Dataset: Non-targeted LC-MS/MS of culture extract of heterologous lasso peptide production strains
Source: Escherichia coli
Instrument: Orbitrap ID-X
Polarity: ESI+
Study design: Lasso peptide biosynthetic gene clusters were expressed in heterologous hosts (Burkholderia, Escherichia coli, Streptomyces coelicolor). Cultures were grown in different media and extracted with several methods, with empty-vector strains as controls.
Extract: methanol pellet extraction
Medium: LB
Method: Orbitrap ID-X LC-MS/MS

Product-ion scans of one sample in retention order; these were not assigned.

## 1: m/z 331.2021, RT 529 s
205.0991 11
188.0722 100
159.0928 43
146.0612 33
144.0820 6
130.0656 10
121.1172 4
98.9846 34

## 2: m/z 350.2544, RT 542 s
218.1568 7
171.1203 100
156.1205 7
143.0888 63
135.0837 24
134.0984 5
133.1044 94
117.0733 4
115.0938 86
109.0316 14
107.0524 7
105.0729 40
91.0209 21
87.0623 21
77.0418 6
73.0647 10

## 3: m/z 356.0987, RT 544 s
356.1024 37
328.1078 24
310.0978 100
282.1034 29
229.0608 12

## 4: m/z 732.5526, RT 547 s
591.5463 100
133.0880 10
123.1182 4
109.1030 7
97.1021 5
95.0867 13
89.0609 17
83.0865 7

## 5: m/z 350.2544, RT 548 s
236.1644 5
218.1566 6
171.1201 100
156.1201 6
143.0886 68
135.0834 20
133.1042 81
117.0727 5
115.0936 66
115.0388 7
109.0313 18
107.0521 6
105.0728 42
103.0572 4
91.0206 16
87.0622 22

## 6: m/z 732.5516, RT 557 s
591.5465 100
547.3411 4
133.0880 12
123.1185 5
109.1027 7
95.0868 11
89.0609 22
83.0867 6

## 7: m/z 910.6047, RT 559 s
910.6039 46
846.6058 13
457.3098 12
386.2728 46
341.2180 100
294.2784 5
244.1653 35
226.1545 5
147.1120 7

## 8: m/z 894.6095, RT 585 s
894.6095 51
441.3156 12
370.2783 20
342.2826 4
341.2187 100
244.1658 38
226.1552 6
147.1126 6
104.0526 6

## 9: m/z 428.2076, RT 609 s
428.2081 18
386.1979 62
385.2419 7
385.1903 100
370.1665 5
354.1713 94
353.1640 17
330.1349 62
329.1267 29
298.1428 6
298.1084 51
270.1142 17
256.0976 21
252.9641 5
245.7879 5
194.0468 5
161.9524 5
133.0871 4
89.0595 7

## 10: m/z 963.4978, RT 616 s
893.0240 8
884.4409 11
841.3932 29
633.2137 9
603.1661 10
590.1779 21
510.2138 94
447.6613 8
351.9503 10
318.8650 7
313.2747 39
291.1579 6
271.9841 100
259.0006 7
253.9752 8
241.9709 7
240.9890 8
215.9576 33
153.9079 5
127.9615 5
127.0645 5
125.9757 6
120.0765 5

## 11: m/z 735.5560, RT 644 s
594.5510 5
563.5173 4
550.3553 15
549.3524 11
178.1196 5
177.1162 10
135.0937 9
134.0922 20
133.0888 49
133.0764 7
91.0660 8
90.0650 20
89.0615 100
89.0546 16
87.0458 11

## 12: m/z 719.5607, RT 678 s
506.3236 14
505.3219 15
504.3185 7
178.1187 5
177.1151 9
135.0929 11
134.0913 20
133.0880 53
91.0653 10
90.0643 26
89.0609 100
87.0452 9
